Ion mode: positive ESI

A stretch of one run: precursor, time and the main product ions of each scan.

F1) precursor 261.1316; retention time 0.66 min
90.9515 [73],
111.0555 [61],
132.1031 [86],
141.0529 [84],
145.0825 [55],
149.0952 [57],
156.0594 [57],
162.0804 [52],
163.0720 [52],
169.0843 [48],
183.0152 [55],
201.0404 [50],
202.1051 [50],
209.0862 [50],
215.0715 [50],
216.0594 [80],
225.1224 [61],
233.1104 [77],
234.1474 [50],
243.0605 [68],
243.1373 [100],
259.0964 [68]

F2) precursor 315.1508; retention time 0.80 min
98.0824 [17],
130.0548 [18],
131.0614 [15],
143.1040 [8],
149.0291 [9],
154.9335 [9],
156.0852 [10],
157.0846 [100],
164.0944 [12],
170.0645 [12],
171.1442 [8],
176.0512 [47],
181.0836 [13],
183.0970 [26],
191.0885 [9],
193.0510 [8],
198.9391 [9],
235.0702 [10],
267.1235 [11],
270.0995 [22],
313.1543 [25],
315.1479 [48]

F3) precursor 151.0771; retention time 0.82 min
89.0583 [7],
92.0563 [6],
107.0542 [5],
121.0517 [7],
122.0199 [4],
123.0779 [14],
133.0549 [6],
135.1022 [100],
141.0688 [8]

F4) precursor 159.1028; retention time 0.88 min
97.0659 [11],
98.0726 [5],
111.0824 [4],
123.0811 [9],
125.0082 [9],
132.0792 [5],
141.0905 [100],
142.0965 [7],
157.0818 [5]

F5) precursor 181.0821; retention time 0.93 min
97.0664 [9],
99.0520 [5],
124.9109 [8],
129.0261 [6],
129.0497 [9],
136.1063 [6],
139.0361 [10],
141.0959 [5],
143.0270 [11],
148.0299 [9],
149.0587 [12],
153.0509 [6],
158.9748 [7],
159.0838 [8],
159.9701 [4],
165.0874 [10],
177.0420 [8],
179.0344 [5],
181.0790 [100]

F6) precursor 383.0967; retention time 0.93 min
141.0946 [9],
157.0549 [8],
181.0853 [10],
183.0988 [25],
185.0999 [11],
188.0670 [16],
189.0797 [7],
193.0426 [9],
195.0598 [7],
202.0891 [8],
205.0966 [14],
221.0406 [9],
223.0937 [17],
225.1085 [40],
226.1139 [8],
239.0489 [7],
293.0958 [8],
321.1384 [9],
342.2258 [7],
367.1472 [16],
381.1707 [13],
383.0958 [100]

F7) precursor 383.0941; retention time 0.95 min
86.0951 [9],
132.0788 [10],
165.0540 [8],
181.0840 [11],
183.0990 [7],
199.0452 [10],
199.0612 [7],
201.1059 [9],
203.0997 [7],
205.0244 [8],
212.1240 [7],
225.1095 [29],
230.1167 [9],
230.9314 [8],
240.1576 [7],
335.1066 [11],
346.1406 [8],
349.0281 [9],
349.1372 [9],
365.1876 [8],
366.1726 [9],
383.0954 [100]

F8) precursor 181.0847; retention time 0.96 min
80.9959 [24],
82.0391 [15],
83.0869 [15],
86.0983 [23],
103.0555 [26],
123.0793 [19],
124.0533 [40],
127.0355 [24],
132.0460 [18],
140.1076 [17],
150.0468 [19],
159.9683 [17],
163.0481 [16],
163.0753 [20],
164.0709 [24],
165.0887 [100],
165.1154 [40],
171.0889 [55]

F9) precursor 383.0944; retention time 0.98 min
129.0717 [7],
130.0997 [5],
130.1249 [5],
145.0573 [5],
163.0679 [4],
168.0634 [4],
181.0832 [7],
195.0590 [4],
203.1542 [5],
205.0960 [4],
220.0732 [6],
221.0410 [15],
225.1080 [52],
225.1481 [4],
226.1015 [5],
237.0619 [4],
237.1132 [6],
275.0869 [5],
281.0295 [5],
329.0389 [5],
381.1729 [9],
383.0972 [100]

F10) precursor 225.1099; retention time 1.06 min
81.0364 [7],
91.0569 [8],
94.0771 [10],
95.0592 [6],
111.0444 [7],
123.0430 [9],
131.0704 [7],
135.0795 [6],
150.0100 [8],
151.0968 [6],
158.9987 [7],
165.0569 [10],
165.0965 [7],
169.1194 [6],
172.0401 [7],
179.1201 [7],
180.0972 [7],
180.1361 [7],
207.0989 [7],
208.1322 [7],
213.0617 [7],
225.1100 [100]

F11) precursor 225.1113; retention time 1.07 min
82.0641 [4],
85.0637 [4],
120.0816 [6],
123.0799 [5],
137.0928 [4],
139.0935 [6],
150.0615 [4],
151.0372 [4],
151.0696 [9],
151.1169 [6],
165.0502 [10],
171.0957 [4],
178.0865 [4],
179.0824 [4],
181.0540 [4],
184.1346 [6],
184.9691 [6],
194.0496 [5],
206.0862 [4],
209.0085 [4],
209.0843 [4],
225.1121 [100]

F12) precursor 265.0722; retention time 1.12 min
86.0958 [37],
97.0610 [37],
119.0859 [30],
141.0540 [28],
143.0455 [33],
147.9736 [21],
150.0510 [23],
151.0741 [24],
183.0400 [23],
185.0918 [27],
194.1463 [23],
205.0977 [26],
216.0640 [26],
218.1014 [22],
221.0615 [28],
223.1359 [27],
229.1077 [33],
230.1454 [30],
239.0386 [23],
248.9865 [47],
249.1297 [46],
265.0706 [100]

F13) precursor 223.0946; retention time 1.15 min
109.0261 [6],
109.1006 [4],
115.0351 [3],
121.0664 [5],
123.0815 [6],
126.0471 [9],
127.0416 [5],
143.0841 [5],
157.0585 [6],
163.0761 [6],
165.0574 [5],
166.0108 [4],
166.1188 [4],
173.0448 [8],
182.9842 [4],
195.1240 [4],
196.0944 [4],
206.0663 [5],
207.1100 [5],
207.1390 [5],
208.0297 [6],
223.0956 [100]

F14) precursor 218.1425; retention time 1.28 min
99.0448 [15],
109.0997 [4],
137.0988 [5],
144.0795 [6],
155.1066 [8],
165.0894 [10],
167.1086 [4],
181.0834 [6],
183.1014 [100],
184.1049 [10],
201.1116 [14],
201.1415 [4]

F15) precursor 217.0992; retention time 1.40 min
99.0392 [6],
137.1003 [8],
141.0890 [5],
144.0801 [13],
165.0918 [18],
183.1013 [100],
199.0948 [5],
201.1074 [11],
217.1006 [9]

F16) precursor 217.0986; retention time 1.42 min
95.0466 [5],
95.0885 [6],
99.0451 [9],
123.0783 [7],
139.0722 [6],
141.0529 [5],
144.0811 [20],
155.1105 [8],
165.0898 [14],
166.0917 [5],
170.1565 [9],
181.0841 [11],
183.1000 [100],
184.1059 [5],
188.0713 [4],
198.1098 [7],
199.0955 [5],
201.1133 [16]

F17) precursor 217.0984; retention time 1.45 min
99.0441 [14],
101.0576 [4],
117.0522 [4],
136.0058 [4],
141.0574 [8],
144.0817 [15],
155.1093 [7],
165.0951 [8],
170.1571 [6],
181.0843 [8],
183.1024 [100],
193.0007 [7],
199.0980 [7],
201.1128 [14],
217.0993 [19]

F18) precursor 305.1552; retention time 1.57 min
98.9719 [1],
122.0308 [4],
125.0570 [2],
131.0473 [2],
137.0599 [36],
138.0645 [9],
139.0637 [3],
159.0792 [2],
168.0735 [3],
181.0674 [2],
197.0857 [2],
207.0240 [2],
209.1159 [2],
213.0889 [3],
220.0689 [3],
223.1076 [3],
229.1212 [2],
253.0758 [2],
266.1006 [2],
270.0573 [2],
273.1134 [2],
305.1571 [100]

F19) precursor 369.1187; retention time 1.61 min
129.0142 [7],
137.0588 [7],
145.0180 [7],
153.1255 [8],
167.0722 [7],
168.0510 [7],
185.0413 [7],
192.0930 [7],
194.0281 [9],
209.1162 [7],
215.0705 [8],
225.1179 [7],
228.1027 [7],
237.0414 [11],
251.0863 [14],
265.0453 [7],
274.0414 [9],
321.1224 [27],
322.1330 [11],
325.2256 [7],
348.0011 [12],
369.1145 [100]

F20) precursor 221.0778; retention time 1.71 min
99.0434 [4],
135.0510 [4],
149.0650 [4],
163.0826 [7],
166.0960 [4],
167.0727 [11],
168.0234 [6],
168.0699 [4],
177.0923 [4],
182.0572 [4],
183.0268 [5],
184.1044 [6],
185.0848 [12],
185.1205 [9],
188.0744 [4],
194.0496 [9],
201.1143 [5],
202.1069 [6],
203.1265 [5],
211.0501 [7],
219.0584 [4],
221.0801 [100]

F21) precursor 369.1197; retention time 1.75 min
137.0607 [58],
167.0394 [22],
167.0664 [72],
191.0489 [39],
191.0916 [21],
197.1280 [27],
201.9771 [21],
210.1114 [20],
225.1514 [21],
227.0935 [27],
243.0880 [23],
251.0820 [42],
263.1090 [22],
306.1654 [21],
315.1201 [21],
321.1237 [100],
322.1267 [19],
324.1936 [19],
331.0720 [23],
334.1440 [25],
353.0744 [25],
367.2258 [32]

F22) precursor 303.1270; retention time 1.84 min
122.0334 [6],
137.0593 [100],
138.0617 [10],
153.0687 [5],
241.0838 [4],
284.1777 [20]

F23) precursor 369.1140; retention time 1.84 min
120.0459 [11],
137.0649 [15],
167.0666 [12],
185.0883 [9],
187.1308 [9],
194.0822 [7],
209.0527 [9],
209.0821 [9],
251.0779 [8],
277.0882 [12],
321.1191 [30],
322.1273 [12],
323.1272 [13],
324.1058 [9],
325.2173 [7],
333.1495 [7],
333.1943 [9],
348.9919 [8],
353.1095 [8],
355.0960 [9],
367.1859 [19],
369.1127 [100]

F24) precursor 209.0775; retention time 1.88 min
95.0476 [6],
99.0811 [8],
109.0978 [10],
111.0735 [6],
119.0665 [8],
134.1027 [9],
135.0822 [7],
149.0927 [6],
191.0395 [12],
202.9818 [9],
209.0798 [100]

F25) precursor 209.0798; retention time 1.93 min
89.0402 [8],
99.0416 [8],
109.1018 [6],
110.9744 [6],
127.0732 [9],
147.0802 [7],
148.0759 [8],
149.0600 [7],
159.0401 [10],
174.0795 [6],
177.0483 [6],
181.1198 [8],
191.0598 [11],
191.1038 [9],
197.0869 [6],
209.0789 [100]

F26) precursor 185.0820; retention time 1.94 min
110.0312 [2],
123.0771 [2],
125.0591 [10],
125.0933 [2],
127.0375 [2],
139.0408 [4],
153.0537 [38],
154.0627 [17],
155.0333 [6],
167.1084 [2],
169.0879 [2],
185.0807 [100]

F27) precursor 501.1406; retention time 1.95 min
122.0349 [20],
137.0605 [100],
148.0602 [11],
185.0824 [21],
205.0526 [10],
227.1051 [10],
237.0017 [10],
241.1508 [19],
243.1181 [11],
265.1142 [10],
291.1230 [12],
303.0854 [14],
303.1225 [16],
329.0996 [11],
342.0332 [12],
352.1162 [11],
369.0233 [11],
369.1098 [19],
372.9351 [12],
395.1256 [13],
446.0494 [11],
499.1881 [23]

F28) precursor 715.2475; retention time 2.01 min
185.0800 [17],
186.0801 [5],
333.1658 [5],
348.1338 [6],
349.1428 [4],
366.1127 [4],
369.1151 [100],
370.1155 [24],
371.1051 [4],
371.1681 [4],
373.1202 [8],
387.1270 [7],
501.1616 [13]

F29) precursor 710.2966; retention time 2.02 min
153.0556 [9],
185.0803 [100],
186.0836 [18],
201.0228 [4],
250.0779 [4],
339.1397 [4],
347.1285 [31],
365.1361 [6],
369.1140 [48],
370.1295 [4],
481.0861 [5],
494.2328 [5],
523.2231 [5],
612.1616 [5]

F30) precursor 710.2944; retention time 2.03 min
88.0750 [4],
153.0537 [13],
185.0820 [100],
186.0887 [10],
233.1704 [5],
251.1335 [4],
295.1455 [4],
347.1328 [24],
348.1390 [6],
369.1138 [20],
453.9836 [4],
501.1632 [4]

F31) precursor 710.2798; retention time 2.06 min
111.0450 [5],
139.0362 [7],
153.0514 [13],
155.0711 [6],
170.0744 [5],
185.0790 [100],
186.0803 [13],
209.0727 [9],
229.1067 [7],
268.0427 [6],
287.0615 [5],
299.1541 [5],
347.1331 [51],
348.1313 [9],
355.1742 [5],
364.1586 [7],
365.1249 [8],
369.1190 [58],
381.1511 [6],
445.4948 [5],
501.1635 [11],
523.6556 [5]

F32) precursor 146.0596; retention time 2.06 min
99.0812 [6],
101.0579 [8],
122.0183 [5],
128.0474 [12],
140.0282 [6],
146.0582 [100]

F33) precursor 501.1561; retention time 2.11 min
137.0607 [16],
138.0609 [3],
185.0812 [5],
186.0924 [3],
217.0700 [2],
221.0814 [3],
245.0699 [3],
268.0569 [3],
281.1350 [3],
283.1536 [5],
285.1098 [3],
301.0979 [3],
303.1203 [4],
317.0861 [2],
350.0168 [2],
351.0896 [2],
366.0170 [2],
369.1242 [2],
370.1169 [3],
440.2380 [2],
471.1020 [3],
501.1602 [100]

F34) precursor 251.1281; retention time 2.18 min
87.0453 [6],
129.0708 [9],
151.0770 [11],
158.9958 [11],
175.0385 [10],
182.9988 [6],
185.0800 [7],
192.9759 [6],
206.1289 [7],
207.0966 [7],
226.9545 [8],
234.1130 [6],
251.1280 [100]

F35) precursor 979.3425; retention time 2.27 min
185.0538 [4],
185.0820 [13],
347.1308 [4],
497.2136 [5],
501.1586 [100],
502.1649 [29],
503.1552 [5]

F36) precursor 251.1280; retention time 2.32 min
125.0610 [7],
133.0762 [6],
151.0629 [8],
190.0790 [7],
213.0618 [7],
215.1300 [9],
216.9935 [8],
219.0122 [10],
228.0686 [11],
234.0642 [6],
251.1291 [100]

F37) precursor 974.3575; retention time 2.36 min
115.0353 [5],
185.0779 [36],
186.0876 [4],
209.0858 [7],
281.0925 [5],
311.1199 [4],
317.1174 [21],
328.0552 [4],
347.1333 [10],
348.1431 [7],
349.1081 [6],
496.2016 [14],
501.1595 [100],
502.1620 [18],
652.1783 [4],
733.1601 [4]

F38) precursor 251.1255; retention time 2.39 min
168.0795 [6],
174.0506 [7],
176.0444 [8],
177.0542 [5],
178.9829 [6],
191.0357 [7],
192.0719 [6],
207.1375 [6],
215.1309 [6],
217.1385 [5],
225.0688 [8],
232.1399 [5],
235.0642 [5],
235.1787 [8],
251.1258 [100]

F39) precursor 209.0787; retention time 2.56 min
87.0404 [8],
95.0482 [11],
97.9868 [6],
100.0442 [5],
121.0647 [5],
121.0983 [6],
132.0441 [5],
135.0789 [6],
136.0517 [6],
144.0431 [8],
149.0944 [6],
158.0580 [6],
160.0327 [6],
166.0865 [5],
181.0612 [6],
191.0655 [5],
191.1064 [11],
193.1537 [11],
194.0616 [7],
196.0688 [9],
200.1073 [6],
209.0774 [100]

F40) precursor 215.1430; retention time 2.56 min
95.0859 [38],
102.0535 [33],
111.0793 [46],
130.1115 [42],
135.0795 [42],
139.0818 [33],
140.0395 [61],
141.0203 [73],
153.0053 [48],
154.1230 [52],
155.1037 [35],
180.9860 [42],
186.0008 [37],
193.0028 [81],
197.0758 [58],
197.1205 [100]

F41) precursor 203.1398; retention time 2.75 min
79.0564 [8],
89.0317 [10],
99.0791 [6],
113.0660 [7],
114.1250 [13],
123.0800 [22],
124.0943 [7],
125.0941 [5],
142.1217 [20],
151.0755 [5],
169.0881 [29],
170.0865 [7],
187.0939 [28],
203.1404 [100]

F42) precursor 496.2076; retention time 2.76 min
87.0429 [6],
115.0372 [10],
125.0622 [7],
133.0525 [15],
153.0533 [16],
154.0621 [10],
170.0567 [8],
185.0808 [100],
186.0843 [14],
194.0567 [6],
197.0765 [10],
209.0793 [20],
210.0825 [6],
223.0561 [5],
227.0923 [18],
241.1402 [8],
251.0922 [9],
263.0975 [9],
281.1049 [21],
299.1160 [8],
311.1147 [6],
317.1222 [11]

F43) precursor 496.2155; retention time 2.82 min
87.0459 [4],
125.0604 [4],
133.0481 [11],
153.0548 [8],
154.0623 [5],
170.0602 [4],
178.0581 [4],
185.0814 [100],
186.0830 [14],
197.0805 [9],
209.0809 [11],
210.0828 [6],
227.0912 [15],
251.0909 [5],
251.1253 [5],
281.1013 [18],
299.1166 [7],
317.1212 [7],
341.1258 [4],
347.1369 [10]

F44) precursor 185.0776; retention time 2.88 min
95.0864 [6],
96.0154 [5],
98.0634 [9],
110.0363 [9],
121.1087 [5],
123.0744 [12],
125.0629 [24],
135.9455 [6],
139.0316 [4],
139.0606 [5],
141.0888 [5],
153.0538 [78],
154.0605 [7],
155.0382 [7],
155.0645 [12],
163.9419 [6],
170.0431 [4],
170.0570 [4],
171.0729 [7],
174.0360 [8],
185.0797 [100]

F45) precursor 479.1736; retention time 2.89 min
167.0690 [30],
178.0632 [14],
181.0788 [10],
182.0587 [19],
185.0805 [100],
194.0617 [17],
195.0634 [13],
197.0808 [42],
209.0798 [58],
210.0833 [9],
220.0680 [9],
221.0772 [17],
227.0921 [74],
228.1012 [10],
235.0943 [13],
251.0918 [15],
251.1251 [11],
281.1022 [61],
282.0994 [13],
299.1129 [23],
311.1090 [13],
317.1288 [12]

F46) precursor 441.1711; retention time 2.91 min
84.0444 [4],
117.0590 [3],
148.0622 [3],
161.0571 [4],
164.0714 [3],
185.0417 [4],
216.0243 [3],
227.1397 [4],
232.0723 [3],
241.1384 [3],
249.1142 [3],
255.0427 [3],
263.0465 [3],
281.1385 [5],
286.1844 [3],
291.0537 [3],
326.0237 [3],
351.1434 [5],
393.1064 [3],
424.2113 [4],
427.2040 [3],
441.1717 [100]

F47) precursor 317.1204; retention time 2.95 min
136.0528 [12],
167.0652 [25],
170.0574 [19],
178.0610 [20],
179.0319 [18],
181.0487 [14],
182.0560 [38],
192.0737 [19],
194.0567 [69],
197.0800 [100],
205.0419 [12],
206.0520 [14],
208.1091 [15],
209.0807 [78],
210.0829 [19],
215.0460 [15],
227.0922 [46],
251.0938 [13],
263.0933 [23],
281.1057 [26],
282.1020 [28],
315.1917 [13]

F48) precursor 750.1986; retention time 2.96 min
156.0094 [33],
241.1391 [6],
269.1351 [8],
271.0312 [100],
272.0345 [21],
273.0461 [7],
274.1759 [5],
279.0828 [5],
350.0298 [7],
369.0292 [6],
385.0620 [5],
415.3232 [5],
421.0434 [5],
435.4840 [5],
441.1693 [7],
498.1489 [6],
553.5327 [6],
587.1083 [5],
589.2089 [5],
602.1360 [6],
658.0024 [5],
713.2069 [5]

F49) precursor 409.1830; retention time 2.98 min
151.0306 [9],
162.0656 [9],
175.0169 [7],
210.0607 [7],
210.9874 [11],
223.0921 [6],
233.0667 [7],
237.0029 [6],
241.1474 [7],
245.0647 [7],
249.1434 [11],
259.0716 [12],
264.0807 [7],
266.1149 [5],
352.1516 [7],
363.1035 [7],
364.1096 [7],
394.1930 [8],
407.1786 [7],
409.1805 [100]

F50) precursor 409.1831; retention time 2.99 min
113.1493 [8],
168.0492 [7],
181.0216 [8],
202.9759 [6],
209.1116 [6],
222.0843 [8],
237.1088 [7],
241.0389 [7],
241.0988 [5],
251.0636 [5],
251.0794 [5],
256.1055 [6],
259.0668 [9],
267.1205 [5],
287.0526 [9],
297.0404 [6],
330.1196 [5],
349.0942 [6],
361.6547 [8],
365.1499 [23],
367.1470 [8],
409.1858 [100]

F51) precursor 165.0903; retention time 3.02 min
83.0472 [7],
98.0131 [9],
105.0699 [7],
113.0753 [5],
119.0879 [8],
120.0716 [8],
123.0809 [10],
125.9860 [10],
132.0437 [8],
137.0580 [6],
141.0703 [11],
142.0195 [10],
147.0580 [9],
147.0804 [13],
149.0976 [8],
152.0510 [9],
165.0903 [100]

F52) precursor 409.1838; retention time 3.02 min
167.0714 [6],
179.0777 [5],
182.1173 [7],
191.0335 [8],
209.0800 [4],
221.0787 [4],
225.0273 [4],
245.0346 [8],
265.1338 [7],
267.1228 [9],
277.1169 [4],
281.0699 [5],
294.1476 [6],
321.1218 [6],
322.1243 [8],
335.1202 [5],
336.0421 [5],
349.2854 [8],
354.9557 [5],
362.1536 [11],
365.1456 [6],
409.1862 [100]

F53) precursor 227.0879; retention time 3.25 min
96.9941 [7],
140.0472 [13],
141.0529 [7],
155.0692 [47],
156.0724 [9],
163.9441 [9],
164.0393 [13],
171.0590 [8],
172.0924 [10],
173.0783 [12],
179.0538 [8],
181.0492 [100],
181.1281 [7],
183.1030 [8],
187.0232 [9],
190.1191 [12],
205.0349 [8],
209.0383 [14],
209.0770 [13],
209.0963 [10],
210.0834 [8],
227.0899 [48]

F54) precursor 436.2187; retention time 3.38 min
133.0602 [9],
133.0794 [12],
138.0634 [7],
163.0857 [10],
165.0915 [38],
166.0961 [16],
183.0651 [8],
183.1037 [13],
201.0401 [7],
209.0788 [7],
211.9616 [10],
222.1549 [7],
225.1071 [7],
239.1037 [9],
248.0154 [7],
257.1385 [100],
280.1234 [8],
336.0586 [8],
339.0759 [8],
343.1435 [7],
353.0146 [8],
402.9948 [8]

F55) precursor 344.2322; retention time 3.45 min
89.0585 [11],
133.0856 [28],
177.1121 [14],
239.1460 [5],
327.2012 [100],
328.2029 [11],
344.2285 [8]

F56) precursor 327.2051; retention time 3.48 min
89.0597 [82],
133.0871 [100],
134.0894 [10],
156.0343 [5],
177.1113 [38],
180.1225 [5],
185.0904 [5],
239.1424 [6],
240.1525 [7],
269.1274 [6],
283.1753 [8],
325.1371 [5],
327.2012 [91]

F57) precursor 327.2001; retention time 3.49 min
87.0426 [9],
89.0601 [70],
91.0669 [4],
116.9797 [4],
133.0869 [84],
134.0886 [13],
177.1116 [48],
178.1163 [10],
181.0078 [3],
183.1152 [5],
189.0726 [4],
195.1202 [4],
221.1396 [12],
229.0758 [4],
239.1478 [7],
283.1712 [12],
293.2178 [4],
303.0587 [5],
307.1484 [4],
325.1587 [21],
327.2007 [100]

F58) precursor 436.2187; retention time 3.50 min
125.9946 [11],
133.0658 [27],
137.0606 [35],
147.0417 [6],
161.0632 [6],
163.0727 [9],
165.0901 [44],
183.1047 [13],
213.0709 [8],
220.0588 [7],
231.0733 [7],
239.1490 [9],
241.0421 [6],
249.0176 [7],
249.0808 [9],
257.0556 [7],
257.1385 [100],
279.1143 [11],
298.9888 [7],
299.1515 [10],
304.1353 [8],
349.1522 [7]

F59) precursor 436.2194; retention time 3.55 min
88.0389 [6],
133.0600 [13],
135.0494 [5],
137.0610 [40],
165.0920 [34],
175.0845 [8],
183.0907 [16],
201.0852 [6],
222.1217 [6],
229.0692 [11],
239.1191 [5],
240.1148 [5],
256.9644 [6],
257.1392 [100],
258.1430 [16],
259.7976 [7],
265.1441 [6],
267.0537 [7],
318.0745 [6],
389.0169 [6],
391.9653 [5],
414.0204 [6]

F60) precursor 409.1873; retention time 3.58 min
150.9778 [6],
190.1003 [9],
207.0557 [4],
213.0932 [7],
225.1137 [5],
227.0577 [6],
237.0491 [4],
250.1832 [6],
253.1534 [4],
261.1086 [5],
262.0913 [4],
272.0345 [7],
275.0868 [6],
277.0925 [8],
286.0764 [9],
317.1998 [4],
320.1457 [7],
321.1270 [7],
365.1510 [25],
366.1880 [5],
406.6601 [5],
409.1832 [100]

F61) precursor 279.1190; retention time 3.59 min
98.9731 [4],
109.1028 [5],
141.0908 [5],
142.0854 [6],
143.1020 [6],
176.0187 [4],
189.0192 [4],
193.0453 [6],
201.1128 [4],
207.1352 [4],
216.0891 [4],
237.0967 [10],
242.1498 [8],
243.1276 [9],
243.1655 [6],
245.0555 [4],
248.1078 [4],
261.0724 [4],
263.1316 [7],
263.1777 [5],
268.0778 [5],
279.1223 [100]

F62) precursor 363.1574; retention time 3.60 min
135.0789 [9],
137.0761 [7],
141.0906 [6],
157.0647 [6],
178.9885 [5],
184.9674 [5],
189.0133 [8],
199.0225 [6],
201.0348 [6],
215.0522 [9],
256.9999 [5],
272.9258 [7],
303.0495 [5],
305.1535 [5],
306.1177 [7],
327.1347 [6],
363.1593 [100]

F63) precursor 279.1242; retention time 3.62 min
95.0424 [76],
140.9933 [83],
157.0523 [55],
159.0780 [55],
161.9808 [57],
168.0725 [50],
180.9320 [64],
190.0659 [55],
216.1199 [50],
221.0849 [79],
226.1398 [59],
243.1597 [52],
244.1525 [45],
246.0863 [100],
261.1371 [50],
277.1936 [45]
